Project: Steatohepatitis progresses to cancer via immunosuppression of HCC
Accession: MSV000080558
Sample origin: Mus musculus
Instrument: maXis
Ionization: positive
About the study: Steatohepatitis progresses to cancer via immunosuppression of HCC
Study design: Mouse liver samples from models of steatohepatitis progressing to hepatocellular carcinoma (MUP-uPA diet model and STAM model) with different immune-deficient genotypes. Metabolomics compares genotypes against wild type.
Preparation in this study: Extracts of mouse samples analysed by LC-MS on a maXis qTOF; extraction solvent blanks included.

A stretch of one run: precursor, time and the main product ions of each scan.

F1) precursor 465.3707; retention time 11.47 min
465.3704 ... 100
463.3553 ... 58
463.3124 ... 18
445.3759 ... 7
265.1920 ... 7
110.0983 ... 7
248.0609 ... 7
182.9994 ... 6
435.3372 ... 6
422.3470 ... 6
162.1231 ... 6
311.1739 ... 5
450.9357 ... 5
164.9277 ... 5
300.0590 ... 5
449.2662 ... 5
123.0781 ... 5
424.3876 ... 5
243.9819 ... 5
363.1765 ... 5
130.0778 ... 4
235.0886 ... 4

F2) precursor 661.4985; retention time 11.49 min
661.5001 ... 100
659.4808 ... 15
331.2393 ... 6
521.5137 ... 6
615.7690 ... 5
402.2419 ... 4
658.5402 ... 4
173.0816 ... 4
658.4473 ... 4
647.4312 ... 4
351.1383 ... 4
379.2383 ... 4
551.3341 ... 4
221.1552 ... 3
381.3129 ... 3
124.1202 ... 3
262.1995 ... 3
359.1740 ... 3
383.1407 ... 3
237.1811 ... 3
301.0797 ... 3
496.1370 ... 3

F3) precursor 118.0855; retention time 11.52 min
118.0853 ... 100
76.9289 ... 5

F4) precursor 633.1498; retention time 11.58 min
633.1461 ... 100
631.4337 ... 73
630.4354 ... 42
184.0689 ... 29
285.0129 ... 29
325.2306 ... 26
337.3172 ... 25
501.3192 ... 25
149.1331 ... 23
413.2943 ... 23
291.2236 ... 22
568.3959 ... 22
629.5142 ... 22
319.2222 ... 21
186.0509 ... 20
352.7965 ... 20
175.0375 ... 19
257.0814 ... 19
265.1472 ... 19
216.1408 ... 18
259.1292 ... 18
276.1489 ... 18

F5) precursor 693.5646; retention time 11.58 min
693.5620 ... 100
355.2619 ... 25
690.4828 ... 10
356.2616 ... 9
365.8226 ... 9
522.5226 ... 8
200.0994 ... 8
690.5534 ... 7
147.1145 ... 7
273.1916 ... 7
638.5667 ... 7
282.2781 ... 7
548.4993 ... 7
149.0998 ... 7
434.2550 ... 6
193.0679 ... 6
231.0217 ... 6
537.2944 ... 6
442.1840 ... 5
569.9951 ... 5
137.1321 ... 5
691.4995 ... 5

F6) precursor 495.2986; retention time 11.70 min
495.3020 ... 100
322.9425 ... 5
356.0135 ... 4
239.2382 ... 4
462.2687 ... 4
493.0098 ... 4
97.0996 ... 3
321.1518 ... 3
362.9018 ... 3
375.1514 ... 3
376.7691 ... 3
393.3207 ... 3
476.4143 ... 3
493.2078 ... 3
184.0742 ... 3
187.1286 ... 3
289.8522 ... 3
252.0748 ... 3
380.8189 ... 3
270.9309 ... 3
451.3485 ... 3
492.2914 ... 3

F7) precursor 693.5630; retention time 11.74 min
693.5588 ... 100
552.5391 ... 11
690.5026 ... 11
691.5265 ... 10
549.5123 ... 9
691.5769 ... 6
165.1016 ... 6
291.0814 ... 6
485.1926 ... 6
450.9671 ... 6
553.5376 ... 6
184.0824 ... 6
267.1716 ... 5
325.2208 ... 5
552.3056 ... 5
691.4338 ... 5
688.7736 ... 5
255.2758 ... 5
300.2986 ... 5
552.4980 ... 5
652.6848 ... 5
321.3044 ... 5

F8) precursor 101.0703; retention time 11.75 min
101.0693 ... 100
100.1031 ... 12
100.5126 ... 10
101.1123 ... 5

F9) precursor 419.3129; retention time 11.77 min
419.3116 ... 100
176.9284 ... 11
417.2677 ... 9
224.8578 ... 9
403.4413 ... 9
195.0435 ... 8
288.0889 ... 8
396.2638 ... 8
140.8938 ... 7
80.9455 ... 7
321.2622 ... 7
369.8557 ... 7
123.0485 ... 6
327.8049 ... 6
249.0351 ... 6
405.2653 ... 6
191.0180 ... 6
355.1900 ... 6
85.0264 ... 5
147.0442 ... 5
232.0170 ... 5
321.1135 ... 5

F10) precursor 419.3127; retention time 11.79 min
419.3095 ... 100
184.0857 ... 15
405.2670 ... 12
161.0934 ... 11
417.3659 ... 11
408.3133 ... 11
86.0944 ... 10
396.2592 ... 10
226.9877 ... 9
309.2545 ... 9
417.2581 ... 9
406.2584 ... 9
396.7843 ... 8
253.1803 ... 8
104.9952 ... 7
252.0345 ... 7
89.0437 ... 7
417.2169 ... 7
174.0078 ... 7
217.0115 ... 7
417.2958 ... 6
312.1264 ... 6

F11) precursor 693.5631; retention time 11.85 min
693.5613 ... 100
552.5353 ... 50
691.5091 ... 14
553.5413 ... 13
691.4644 ... 11
550.4997 ... 11
282.2804 ... 9
308.2911 ... 8
409.0507 ... 8
313.2641 ... 7
535.5135 ... 7
549.5120 ... 7
195.1445 ... 6
247.8345 ... 6
689.4999 ... 6
191.0770 ... 6
280.2726 ... 6
287.1979 ... 6
456.8338 ... 6
599.8884 ... 6
537.5347 ... 5
577.7518 ... 5

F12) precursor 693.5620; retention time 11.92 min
693.5609 ... 100
552.5323 ... 15
691.4810 ... 10
553.5513 ... 9
691.5311 ... 8
101.0706 ... 7
550.5201 ... 7
505.3293 ... 6
403.1668 ... 6
195.1453 ... 5
147.9620 ... 5
300.2977 ... 5
514.7102 ... 5
621.4373 ... 5
438.3198 ... 5
551.5147 ... 5
126.1350 ... 4
385.3151 ... 4
389.1944 ... 4
99.0802 ... 4
450.3044 ... 4
356.7446 ... 4

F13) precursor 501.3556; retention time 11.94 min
501.3507 ... 100
375.2765 ... 22
188.1610 ... 16
287.8875 ... 13
159.0935 ... 10
204.1101 ... 9
347.2726 ... 8
485.4127 ... 8
458.2238 ... 8
377.2940 ... 7
83.0849 ... 7
403.3098 ... 7
173.0811 ... 7
229.0862 ... 7
440.2793 ... 7
455.7881 ... 7
99.0944 ... 6
498.4362 ... 6
257.2039 ... 6
453.7578 ... 6
499.1541 ... 6
194.1605 ... 6

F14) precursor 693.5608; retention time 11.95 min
693.5607 ... 100
552.5377 ... 14
691.5262 ... 12
553.5316 ... 9
690.5416 ... 7
184.0714 ... 6
673.5002 ... 5
551.5096 ... 5
185.1145 ... 5
244.1476 ... 5
108.0841 ... 5
233.1674 ... 5
691.4416 ... 5
195.1507 ... 4
504.5387 ... 4
389.2386 ... 4
622.4214 ... 4
189.0523 ... 4
207.9448 ... 4
214.2538 ... 4
309.2643 ... 4
337.3326 ... 4

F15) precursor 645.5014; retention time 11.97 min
645.5041 ... 100
347.2557 ... 59
321.2411 ... 28
643.4834 ... 22
348.2591 ... 14
642.4508 ... 11
643.4007 ... 7
322.2503 ... 6
406.2375 ... 5
643.0679 ... 5
80.9463 ... 5
366.2130 ... 5
629.4747 ... 5
473.2955 ... 5
350.1680 ... 5
625.4566 ... 5
472.2789 ... 5
643.2802 ... 5
137.1326 ... 4
391.2561 ... 4
305.1420 ... 4
624.4283 ... 4

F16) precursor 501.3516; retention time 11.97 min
501.3556 ... 100
499.4040 ... 14
495.9065 ... 11
498.9544 ... 11
109.1004 ... 11
337.1811 ... 10
138.0907 ... 10
135.1037 ... 9
323.3220 ... 9
376.2900 ... 9
332.1367 ... 8
489.8549 ... 8
253.8788 ... 8
142.9469 ... 7
184.8901 ... 7
191.9345 ... 7
284.1653 ... 7
485.4392 ... 7
396.3618 ... 7
459.3324 ... 7
184.0726 ... 7
374.3044 ... 7

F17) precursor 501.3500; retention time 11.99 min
501.3521 ... 100
498.3803 ... 26
80.9473 ... 16
481.1430 ... 14
409.7990 ... 12
400.2440 ... 12
479.8395 ... 12
375.2858 ... 11
499.3734 ... 11
189.0899 ... 10
137.0209 ... 10
286.0281 ... 9
294.2848 ... 8
439.3117 ... 8
265.0892 ... 8
343.2630 ... 8
488.3341 ... 8
441.3281 ... 8
196.9144 ... 7
437.3769 ... 7
451.3135 ... 7
374.2611 ... 7

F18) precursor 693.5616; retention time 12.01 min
693.5671 ... 100
552.5389 ... 14
691.5556 ... 11
691.9800 ... 11
691.4800 ... 10
356.2282 ... 9
553.3857 ... 9
291.2290 ... 9
230.1441 ... 8
157.0943 ... 8
690.5452 ... 7
689.8697 ... 6
360.2443 ... 6
651.4472 ... 6
254.1748 ... 6
193.1591 ... 6
428.2875 ... 6
549.3934 ... 6
554.8875 ... 6
89.0592 ... 6
219.1797 ... 6
234.1908 ... 6

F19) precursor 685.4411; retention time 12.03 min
685.4360 ... 100
683.4501 ... 15
683.8665 ... 7
339.2895 ... 6
682.4818 ... 6
683.5090 ... 5
680.7994 ... 5
682.5615 ... 5
184.0738 ... 4
195.1960 ... 4
387.2498 ... 4
436.7939 ... 4
400.9836 ... 4
417.2543 ... 4
235.0482 ... 4
445.7966 ... 4
498.6783 ... 4
251.2302 ... 4
175.1370 ... 3
345.2752 ... 3
295.1275 ... 3
664.5669 ... 3

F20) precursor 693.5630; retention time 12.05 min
693.5612 ... 100
691.5135 ... 14
691.4598 ... 8
166.1290 ... 7
175.1360 ... 6
690.5080 ... 6
522.5206 ... 6
351.7341 ... 5
353.1237 ... 5
677.6772 ... 5
480.3361 ... 5
168.0715 ... 5
176.7944 ... 5
553.4844 ... 5
678.5950 ... 5
550.5239 ... 5
675.6622 ... 5
302.2099 ... 4
157.1052 ... 4
247.8349 ... 4
446.3405 ... 4
691.3493 ... 4

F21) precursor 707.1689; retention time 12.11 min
707.1673 ... 100
373.0933 ... 2
371.1007 ... 2
357.0721 ... 2
447.1237 ... 2
705.5149 ... 2
704.5449 ... 2
223.0637 ... 1
299.0652 ... 1
149.0465 ... 1
396.3584 ... 1
360.0287 ... 1
438.2930 ... 1
446.1463 ... 1
372.1115 ... 1
480.2730 ... 1
703.5005 ... 1
705.4352 ... 1
87.0571 ... 1
286.0051 ... 1
135.8583 ... 1
293.7086 ... 1

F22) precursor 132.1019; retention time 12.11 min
86.0962 ... 100
132.0998 ... 68
74.9368 ... 10
87.0965 ... 8

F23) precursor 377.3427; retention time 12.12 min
377.3379 ... 100
307.1370 ... 14
252.8766 ... 13
85.1014 ... 11
94.0609 ... 10
161.0365 ... 9
293.1369 ... 8
187.1112 ... 7
227.0000 ... 7
190.9042 ... 6
235.0723 ... 6
346.0437 ... 6
311.2154 ... 6
235.9516 ... 5

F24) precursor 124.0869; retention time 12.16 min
124.0869 ... 100
116.9680 ... 4

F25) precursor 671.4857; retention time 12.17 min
671.4890 ... 100
669.4735 ... 11
669.5138 ... 7
357.2824 ... 6
669.9225 ... 6
432.0843 ... 6
668.5552 ... 6
300.0573 ... 6
668.4681 ... 5
359.0308 ... 5
669.4333 ... 5
415.2994 ... 5
375.2516 ... 4
626.4016 ... 4
667.5284 ... 4
175.1372 ... 4
169.1923 ... 4
101.0971 ... 4
358.2780 ... 4
145.0550 ... 4
426.9371 ... 4
632.4751 ... 4

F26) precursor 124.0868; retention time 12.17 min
124.0859 ... 100
107.0598 ... 6

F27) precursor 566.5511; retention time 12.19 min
566.5556 ... 100
300.2846 ... 54
282.2796 ... 44
252.2795 ... 16
264.2677 ... 15
548.5367 ... 14
265.2678 ... 12
423.3651 ... 12
354.0927 ... 11
144.0987 ... 11
310.3010 ... 10
293.1340 ... 10
175.1355 ... 9
260.7388 ... 9
283.2845 ... 9
248.1057 ... 9
302.2342 ... 9
343.0294 ... 9
371.2297 ... 8
496.8329 ... 8
97.1027 ... 8
283.2581 ... 8

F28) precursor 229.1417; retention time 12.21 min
229.1394 ... 100
184.8880 ... 16
187.0573 ... 14
210.0739 ... 11
155.9773 ... 10
213.1184 ... 10
211.9692 ... 9
185.0810 ... 8
211.1251 ... 8

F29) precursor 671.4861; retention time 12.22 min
671.4842 ... 100
669.4158 ... 20
375.2519 ... 15
669.4756 ... 14
668.4978 ... 9
669.5329 ... 7
668.5889 ... 7
447.2840 ... 5
221.2432 ... 5
233.1726 ... 5
414.7449 ... 4
157.1199 ... 4
358.9160 ... 4
293.1939 ... 4
366.2473 ... 4
183.9958 ... 4
653.0275 ... 4
356.0604 ... 4
360.0181 ... 4
152.1147 ... 3
201.0711 ... 3
311.2720 ... 3

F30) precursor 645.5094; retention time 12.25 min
645.5040 ... 100
643.4920 ... 15
642.4524 ... 14
365.2606 ... 3
164.0074 ... 3
347.2610 ... 3
400.7386 ... 2
446.3688 ... 2
509.4693 ... 2
135.1176 ... 2
349.2705 ... 2
283.2693 ... 2
628.3634 ... 2
409.4420 ... 2
201.1688 ... 2
278.9386 ... 2
479.4500 ... 2
599.4028 ... 2
190.9033 ... 2
120.9630 ... 2
260.1691 ... 2
643.6058 ... 2

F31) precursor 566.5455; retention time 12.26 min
566.5531 ... 100
264.2689 ... 51
282.2726 ... 41
548.5425 ... 28
563.3855 ... 21
300.2823 ... 19
253.2712 ... 14
302.2962 ... 12
213.9378 ... 11
310.3121 ... 11
375.2067 ... 11
423.3504 ... 11
116.0811 ... 11
101.0699 ... 10
277.2154 ... 10
551.4216 ... 10
476.4074 ... 10
239.2391 ... 9
549.5322 ... 9
284.1826 ... 8
548.4567 ... 8
117.0941 ... 8

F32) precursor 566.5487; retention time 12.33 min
566.5440 ... 100
282.2845 ... 59
264.2706 ... 39
564.4387 ... 27
252.2686 ... 18
563.3758 ... 18
342.3128 ... 13
434.2551 ... 13
310.3154 ... 12
548.5506 ... 12
215.1391 ... 11
247.2473 ... 11
275.1643 ... 11
508.8232 ... 11
549.5715 ... 11
218.1235 ... 11
270.2816 ... 11
484.3297 ... 11
523.3137 ... 11
300.2794 ... 10
111.1173 ... 10
442.3030 ... 10

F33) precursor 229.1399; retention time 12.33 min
159.1016 ... 100
160.0675 ... 100
163.9652 ... 75
202.0444 ... 75
182.9755 ... 67
145.9564 ... 50

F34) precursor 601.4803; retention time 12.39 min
601.4783 ... 100
599.4643 ... 54
598.4464 ... 18
262.2589 ... 8
323.1582 ... 8
516.3548 ... 8
203.0955 ... 7
193.1186 ... 7
552.3909 ... 7
173.1447 ... 6
556.8773 ... 6
599.1240 ... 6
343.1034 ... 6
249.1807 ... 6
340.2939 ... 6
513.8757 ... 6
303.2301 ... 5
325.2013 ... 5
577.2386 ... 5
81.0703 ... 5
184.8951 ... 5
321.1414 ... 5

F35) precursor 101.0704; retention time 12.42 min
101.0710 ... 100
100.0759 ... 17
100.1132 ... 17
101.1144 ... 5

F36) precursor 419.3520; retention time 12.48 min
153.0539 ... 100
419.3491 ... 80
149.0234 ... 12
216.9619 ... 12
149.1299 ... 11
146.9838 ... 11
250.0663 ... 11
162.9037 ... 11
379.1637 ... 10
154.0556 ... 10
324.2833 ... 9
161.1267 ... 9
111.0452 ... 8
168.0151 ... 7
321.1291 ... 7
393.1564 ... 7
375.1790 ... 7
186.1177 ... 6
253.0429 ... 6

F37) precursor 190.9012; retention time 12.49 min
119.0509 ... 100
135.0642 ... 70
95.0150 ... 58
125.0694 ... 36
190.8991 ... 31

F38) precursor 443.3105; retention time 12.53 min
443.3049 ... 100
104.9932 ... 37
441.3337 ... 17
151.1532 ... 17
179.1796 ... 17
441.3962 ... 16
118.0855 ... 16
441.2932 ... 14
133.0994 ... 14
95.0676 ... 13
261.0054 ... 12
441.4666 ... 12
180.0604 ... 10
175.1477 ... 10
177.1676 ... 10
429.0848 ... 10
153.1621 ... 10
216.9396 ... 10
427.3616 ... 10
423.3728 ... 9
105.9969 ... 9
203.0946 ... 9

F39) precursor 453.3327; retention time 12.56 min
453.3324 ... 100
187.0352 ... 27
361.1652 ... 7
257.1168 ... 7
178.1401 ... 7
320.8481 ... 6
318.9943 ... 6
370.7595 ... 6
246.9413 ... 6
303.8197 ... 6
451.1802 ... 5
451.4313 ... 5
226.9534 ... 5
407.3363 ... 5
256.2693 ... 5
284.8139 ... 5
437.4012 ... 5
301.8924 ... 4
180.9204 ... 4
281.0747 ... 4
358.2843 ... 4
428.9994 ... 4

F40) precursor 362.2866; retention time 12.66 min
106.0646 ... 100
107.0670 ... 18
282.2685 ... 8
149.0260 ... 8
331.1615 ... 7
162.9016 ... 6
339.2427 ... 6
321.8873 ... 4
190.9458 ... 4

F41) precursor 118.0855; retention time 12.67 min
118.0861 ... 100
76.9320 ... 4

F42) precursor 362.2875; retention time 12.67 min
106.0653 ... 100
107.0670 ... 20
214.1951 ... 7
226.9525 ... 6
360.1736 ... 6
301.9095 ... 5
185.0748 ... 5
360.2176 ... 5
260.1046 ... 4
347.2648 ... 4

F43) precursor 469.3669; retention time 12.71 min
469.3669 ... 100
216.1377 ... 35
466.5378 ... 18
202.1169 ... 12
172.0779 ... 10
466.2953 ... 9
186.0870 ... 9
201.1147 ... 9
216.1013 ... 8
302.9813 ... 8
171.8862 ... 7
95.0873 ... 7
176.1020 ... 6
188.1054 ... 6
397.3605 ... 6
449.2600 ... 6
405.2178 ... 5
303.8315 ... 5
344.2350 ... 5
104.9902 ... 5
282.8388 ... 5
422.9702 ... 5

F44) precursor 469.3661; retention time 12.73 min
469.3659 ... 100
216.1387 ... 42
201.1170 ... 10
466.5271 ... 7
467.3622 ... 6
201.1622 ... 5
385.1311 ... 5
467.5368 ... 4
284.8134 ... 4
453.3707 ... 4
207.1066 ... 4
467.2189 ... 4
336.9193 ... 4
299.2599 ... 4
368.3545 ... 4
354.8012 ... 3
158.9582 ... 3
327.2215 ... 3
466.3183 ... 3
467.4116 ... 3
352.8032 ... 3
453.5233 ... 3

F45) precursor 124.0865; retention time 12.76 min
124.0866 ... 100
123.0900 ... 12
124.0327 ... 8
123.9639 ... 2

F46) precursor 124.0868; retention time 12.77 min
124.0870 ... 100
84.0552 ... 3

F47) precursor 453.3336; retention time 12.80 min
453.3327 ... 100
187.0359 ... 42
188.0397 ... 4
205.0449 ... 3
450.3597 ... 2
187.0747 ... 1
226.1019 ... 1
86.8626 ... 1
320.9124 ... 1
183.0256 ... 1
121.0987 ... 1
189.0395 ... 1
249.0943 ... 1
284.8117 ... 1
386.7787 ... 1
147.0463 ... 1
159.0751 ... 1
350.2085 ... 1
413.2650 ... 1
148.1205 ... 1
228.2295 ... 1
261.0054 ... 1

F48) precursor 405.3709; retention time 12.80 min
405.3701 ... 100
403.3542 ... 18
109.9708 ... 11
138.0665 ... 9
403.3166 ... 9
85.1011 ... 8
323.7166 ... 8
156.9795 ... 6
215.9672 ... 6
227.0184 ... 6
178.0950 ... 6
403.2369 ... 6
263.1278 ... 5
171.1405 ... 5
403.1618 ... 5
186.2299 ... 3
289.2406 ... 3

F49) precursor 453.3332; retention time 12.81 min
453.3325 ... 100
187.0365 ... 34
188.0407 ... 8
450.4043 ... 2
413.2689 ... 2
451.3232 ... 2
284.8133 ... 2
205.0452 ... 1
450.3650 ... 1
119.0095 ... 1
146.9866 ... 1
410.8051 ... 1
382.9803 ... 1
295.1089 ... 1
408.7528 ... 1
437.9982 ... 1
98.9840 ... 1
451.8007 ... 1
224.2208 ... 1
197.1823 ... 1
178.7920 ... 1

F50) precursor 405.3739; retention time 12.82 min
111.0453 ... 100
150.0652 ... 84
277.1843 ... 84
85.1016 ... 77
261.1450 ... 68
403.0628 ... 64
232.8953 ... 55

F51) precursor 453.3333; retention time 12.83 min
453.3314 ... 100
187.0364 ... 33
188.0398 ... 2
206.0506 ... 2
451.3410 ... 1
205.0501 ... 1
450.3846 ... 1
415.3498 ... 1
235.1617 ... 1
254.9149 ... 1
269.0840 ... 1
207.0513 ... 1
228.0612 ... 1
279.2286 ... 1
284.8112 ... 1
179.1576 ... 1
412.0813 ... 1
438.2797 ... 1

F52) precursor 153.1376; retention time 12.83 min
153.1373 ... 100
125.0732 ... 9

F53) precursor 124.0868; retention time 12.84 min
124.0866 ... 100
115.9508 ... 2

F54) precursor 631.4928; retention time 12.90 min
631.4901 ... 100
629.5042 ... 19
295.2238 ... 8
628.4997 ... 7
328.2439 ... 5
579.9128 ... 5
95.0499 ... 5
271.2318 ... 4
366.2039 ... 4
616.4820 ... 4
628.2178 ... 4
628.7801 ... 4
188.1382 ... 4
504.2117 ... 4
310.1390 ... 4
474.2919 ... 4
628.4403 ... 4
121.0797 ... 3
197.0823 ... 3
570.3501 ... 3
140.9838 ... 3
339.1786 ... 3

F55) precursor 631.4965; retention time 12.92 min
631.4916 ... 100
629.5181 ... 10
628.4975 ... 6
373.0891 ... 5
628.5538 ... 4
628.0859 ... 4
562.6815 ... 4
421.3715 ... 3
129.0686 ... 3
210.0096 ... 3
371.7727 ... 3
628.1601 ... 3
275.2326 ... 3
385.2115 ... 3
555.4161 ... 3
569.4169 ... 3
490.4047 ... 3
582.2371 ... 3
592.4077 ... 3
617.4526 ... 3
628.4435 ... 3
628.7291 ... 3

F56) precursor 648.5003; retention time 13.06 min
630.4836 ... 100
648.5035 ... 65
615.4642 ... 36
349.1675 ... 29
632.4794 ... 25
336.1612 ... 23
631.5070 ... 22
616.4708 ... 21
404.2173 ... 21
351.1781 ... 18
350.1706 ... 17
364.1871 ... 16
645.5164 ... 14
217.1447 ... 9
164.9210 ... 8
338.1770 ... 7
348.1615 ... 7
378.7522 ... 7
586.4286 ... 6
291.1392 ... 6
202.1192 ... 6
409.7780 ... 6

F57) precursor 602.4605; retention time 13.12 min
602.4563 ... 100
599.4645 ... 22
600.4623 ... 15
348.1581 ... 12
599.4161 ... 12
390.2042 ... 12
321.1362 ... 11
363.1849 ... 11
502.3365 ... 10
292.1401 ... 10
101.0994 ... 9
286.8589 ... 8
447.3282 ... 8
488.3540 ... 8
235.1532 ... 8
117.0935 ... 7
321.1955 ... 7
409.9339 ... 7
107.9672 ... 7
231.9484 ... 6
242.8408 ... 6
175.1363 ... 6

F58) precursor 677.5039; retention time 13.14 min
677.5027 ... 100
675.5461 ... 21
674.5367 ... 21
348.2494 ... 15
675.4912 ... 13
675.4351 ... 7
369.1650 ... 7
590.4682 ... 7
128.0363 ... 6
539.3472 ... 6
527.3727 ... 6
592.4790 ... 6
101.0687 ... 6
641.4212 ... 6
342.0123 ... 5
535.5065 ... 5
674.4479 ... 5
647.9284 ... 5
315.1719 ... 4
511.2895 ... 4
142.9373 ... 4
270.2250 ... 4

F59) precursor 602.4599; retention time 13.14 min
602.4659 ... 100
599.4632 ... 26
600.4845 ... 14
503.3368 ... 14
322.1551 ... 10
600.4008 ... 9
433.2616 ... 8
173.1445 ... 8
305.8708 ... 7
395.9664 ... 7
559.4583 ... 7
497.8845 ... 7
570.0891 ... 7
215.1449 ... 7
267.1256 ... 7
484.3872 ... 7
511.0002 ... 7
121.1008 ... 7
151.0714 ... 7
323.1522 ... 7
587.4423 ... 6
165.1782 ... 6

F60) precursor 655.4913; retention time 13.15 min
655.4914 ... 100
308.2616 ... 3
653.1813 ... 3
375.2549 ... 2
280.2697 ... 2
653.5278 ... 2
636.9332 ... 1
326.2716 ... 1
123.1216 ... 1
319.2253 ... 1
320.2280 ... 1
330.2678 ... 1
651.8542 ... 1
349.2977 ... 1
637.5119 ... 1
337.2579 ... 1
652.2079 ... 1
652.6360 ... 1
652.0320 ... 1
320.2557 ... 1
413.2965 ... 1
550.4948 ... 1

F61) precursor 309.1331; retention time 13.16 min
309.1301 ... 100
97.0962 ... 17
175.0320 ... 14
307.2690 ... 13
171.1359 ... 12
179.0668 ... 9
82.9402 ... 9
307.1877 ... 8
288.1067 ... 7
237.1082 ... 6
307.1537 ... 6

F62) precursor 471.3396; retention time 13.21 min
471.3449 ... 100
104.9873 ... 14
84.0780 ... 11
306.8163 ... 9
452.3071 ... 8
469.3485 ... 8
162.9126 ... 8
468.3872 ... 7
363.3260 ... 7
229.0112 ... 6
455.4011 ... 6
469.2062 ... 6
453.4135 ... 6
323.0865 ... 6
345.1299 ... 6
442.3942 ... 6
462.6538 ... 6
469.2896 ... 6
389.3361 ... 6
355.2399 ... 5
469.2414 ... 5
397.3013 ... 4

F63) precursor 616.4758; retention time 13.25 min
616.4717 ... 100
216.1362 ... 19
217.1444 ... 12
613.4994 ... 11
204.1023 ... 11
336.1569 ... 11
202.1191 ... 9
187.0999 ... 8
416.3679 ... 8
614.4545 ... 7
348.1615 ... 7
602.4631 ... 7
418.2353 ... 6
283.1824 ... 6
488.2687 ... 6
337.1586 ... 6
489.3130 ... 6
269.1924 ... 6
377.1942 ... 6
449.2881 ... 6
530.3578 ... 6
337.2755 ... 5
